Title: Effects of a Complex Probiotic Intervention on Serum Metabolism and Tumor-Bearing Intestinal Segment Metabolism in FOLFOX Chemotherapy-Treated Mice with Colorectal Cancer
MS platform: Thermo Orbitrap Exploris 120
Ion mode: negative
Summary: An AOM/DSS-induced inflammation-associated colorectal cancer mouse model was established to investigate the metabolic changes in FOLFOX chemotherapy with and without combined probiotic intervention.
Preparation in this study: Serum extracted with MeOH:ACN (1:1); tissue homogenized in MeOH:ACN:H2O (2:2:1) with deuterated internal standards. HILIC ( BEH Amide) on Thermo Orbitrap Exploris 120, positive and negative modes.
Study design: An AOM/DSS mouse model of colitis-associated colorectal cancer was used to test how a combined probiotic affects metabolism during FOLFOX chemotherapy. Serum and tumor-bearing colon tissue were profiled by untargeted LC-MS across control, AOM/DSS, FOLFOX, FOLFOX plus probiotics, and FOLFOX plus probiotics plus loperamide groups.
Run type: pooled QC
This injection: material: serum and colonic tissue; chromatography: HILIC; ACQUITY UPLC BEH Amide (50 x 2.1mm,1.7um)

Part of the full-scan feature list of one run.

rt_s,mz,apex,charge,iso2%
205,562.057,1.0e6,-,-
205,234.046,1.0e6,-,-
205,152.043,9.7e5,-,-
205,564.036,9.7e5,-,-
205,668.021,6.7e5,-,-
205,482.034,5.4e5,-,-
205,618.948,3.7e5,-,-
205,586.019,2.4e5,-,-
205,400.031,1.6e5,-,-
205,450.978,1.6e6,-,-
205,172.957,1.4e6,-,-
205,598.952,1.0e6,-,-
205,196.993,5.2e5,-,-
205,557.951,4.0e5,2,-
205,182.031,2.6e5,-,-
205,94.980,2.2e5,-,-
205,87.008,2.1e5,-,-
205,671.930,1.9e5,-,-
205,713.434,1.6e5,-,-
205,112.051,1.5e5,-,-
205,129.019,1.4e5,-,-
205,798.899,1.1e5,-,-
205,143.034,9.9e4,-,-
205,283.066,8.0e4,-,-
206,516.949,5.9e5,1,-
206,638.944,4.2e5,-,-
206,704.916,4.1e5,-,-
206,651.934,2.5e5,-,-
206,610.933,2.4e5,-,-
206,101.980,2.4e5,-,-
206,663.915,2.2e5,-,-
206,630.929,1.8e5,-,-
206,908.913,1.7e5,-,-
206,191.019,1.5e5,-,-
206,851.881,1.1e5,-,-
206,998.846,9.7e4,-,-
206,163.024,9.7e4,-,-
206,787.421,9.6e4,-,-
206,115.003,9.1e4,-,-
206,100.985,8.9e4,-,-
206,642.910,8.6e4,-,-
206,426.959,6.8e4,-,-
206,154.036,6.6e4,-,-
207,368.975,9.6e5,1,-
207,286.972,6.1e5,1,-
207,622.913,2.9e5,-,-
207,156.990,2.0e5,-,-
207,556.942,2.0e5,-,-
207,112.985,1.8e5,-,-
207,577.946,1.8e5,-,-
207,299.005,1.8e5,-,-
207,683.911,1.5e5,-,-
207,569.931,1.5e5,-,-
207,589.928,1.3e5,-,-
207,581.912,1.2e5,-,-
207,744.909,1.1e5,-,-
207,528.930,1.0e5,-,-
207,548.926,9.7e4,-,-
207,834.841,9.6e4,-,-
207,580.903,6.7e4,-,-
207,883.859,5.0e4,-,-
207,969.828,4.5e4,-,-
207,220.118,8.3e5,-,-
207,434.946,4.2e5,-,-
207,204.970,4.0e5,-,-
207,146.082,3.5e5,-,-
207,352.944,3.0e5,-,-
207,183.027,1.7e5,-,-
207,302.121,1.6e5,-,-
207,474.939,1.6e5,-,-
207,540.911,1.4e5,-,-
207,728.877,1.4e5,-,-
207,392.936,1.3e5,-,-
207,695.892,1.0e5,-,-
207,777.897,8.8e4,-,-
207,310.933,8.7e4,-,-
207,157.970,7.3e4,-,-
207,981.805,7.2e4,-,-
207,593.893,6.8e4,-,-
207,601.907,6.7e4,-,-
207,188.938,5.9e4,-,-
207,924.859,4.8e4,-,-
207,760.855,4.1e4,-,-
207,899.806,3.8e4,-,-
207,125.024,3.6e4,-,-
207,770.874,3.1e4,-,-
208,675.895,9.6e4,-,-
208,536.946,9.6e4,-,-
208,194.905,8.5e4,-,-
208,687.875,6.9e4,-,-
208,458.908,6.8e4,-,-
208,507.925,5.9e4,-,-
208,376.905,5.8e4,-,-
208,262.954,5.6e4,-,-
208,683.098,5.2e4,-,-
208,570.433,4.9e4,-,-
208,132.867,4.8e4,-,-
208,752.838,4.6e4,-,-
208,228.931,4.1e4,-,-
208,149.046,3.2e4,-,-
209,270.941,1.5e5,-,-
209,171.065,1.1e5,-,-
209,646.875,8.2e4,-,-
209,216.087,7.1e4,-,-
209,634.894,7.0e4,-,-
209,344.957,5.1e4,-,-
209,223.081,4.8e4,-,-
209,846.823,4.7e4,-,-
209,218.005,4.6e4,-,-
209,466.952,3.8e4,-,-
209,199.169,3.4e4,-,-
209,813.839,3.0e4,-,-
209,729.380,2.8e4,-,-
209,164.977,6.3e4,-,-
209,200.053,5.6e4,-,-
209,666.870,4.1e4,-,-
209,960.802,3.6e4,-,-
210,201.025,2.1e5,-,-
210,141.032,2.9e4,-,-
211,286.059,1.4e6,-,-
211,239.076,4.3e5,-,-
211,368.062,3.2e5,-,-
211,450.065,1.2e5,-,-
212,173.081,1.3e5,-,-
212,173.092,9.9e4,-,-
212,89.024,7.0e5,-,-
212,121.029,4.1e5,-,-
212,249.996,3.9e5,-,-
212,341.108,3.8e5,-,-
212,404.103,1.6e5,-,-
212,401.129,1.2e5,-,-
212,393.083,6.8e4,-,-
212,259.129,3.5e4,-,-
213,290.019,1.0e6,-,-
213,312.001,4.8e5,-,-
214,630.958,4.7e4,-,-
214,626.936,2.5e4,-,-
215,313.930,4.3e4,-,-
215,696.929,3.3e4,-,-
215,653.422,2.6e4,-,-
215,429.992,2.6e4,-,-
216,217.118,7.3e4,-,-
216,224.022,3.1e5,-,-
216,225.064,1.0e5,-,-
217,548.955,5.5e4,-,-
217,173.008,5.0e4,-,-
217,146.959,3.9e4,-,-
217,614.928,3.8e4,-,-
217,654.920,2.9e4,-,-
217,577.968,2.7e4,-,-
217,606.940,2.6e4,-,-
218,108.093,4.8e4,-,-
218,159.066,4.5e4,-,-
218,146.958,3.9e4,-,-
219,145.061,1.5e6,-,-
219,657.319,2.3e5,-,-
219,458.188,2.6e4,-,-
219,150.030,7.3e4,-,-
219,165.005,4.1e4,-,-
219,345.068,3.3e4,-,-
219,167.931,2.8e4,-,-
219,706.982,2.4e4,-,-
220,743.042,4.5e4,-,-
220,445.130,4.1e4,-,-
220,765.024,2.8e4,-,-
220,187.060,2.8e4,-,-
220,659.059,2.3e4,-,-
221,115.003,4.6e5,-,-
221,118.050,2.9e5,-,-
221,579.037,7.8e4,1,-
221,577.057,6.6e4,1,-
221,555.075,6.6e4,-,-
221,683.021,5.9e4,1,-
221,601.019,5.3e4,-,-
221,497.034,4.5e4,-,-
221,157.050,2.8e4,-,-
221,259.118,2.8e4,-,-
221,511.028,2.7e4,-,-
222,473.073,9.6e4,1,-
222,391.070,8.8e4,-,-
222,661.040,8.4e4,1,-
222,267.071,6.0e4,-,-
222,371.041,4.0e4,-,-
222,663.105,3.6e4,-,-
222,415.146,3.4e4,-,-
222,519.016,3.2e4,-,-
222,829.090,2.6e4,-,-
222,453.044,2.6e4,-,-
222,769.070,2.6e4,-,-
222,616.992,2.4e4,-,-
223,413.052,1.3e5,1,-
223,495.055,1.1e5,1,-
223,331.049,8.1e4,-,-
223,559.121,7.2e4,1,-
223,477.118,6.2e4,-,-
223,581.103,5.8e4,-,-
223,499.100,5.4e4,-,-
223,747.087,5.1e4,1,-
223,395.115,4.8e4,-,-
223,665.084,3.5e4,-,-
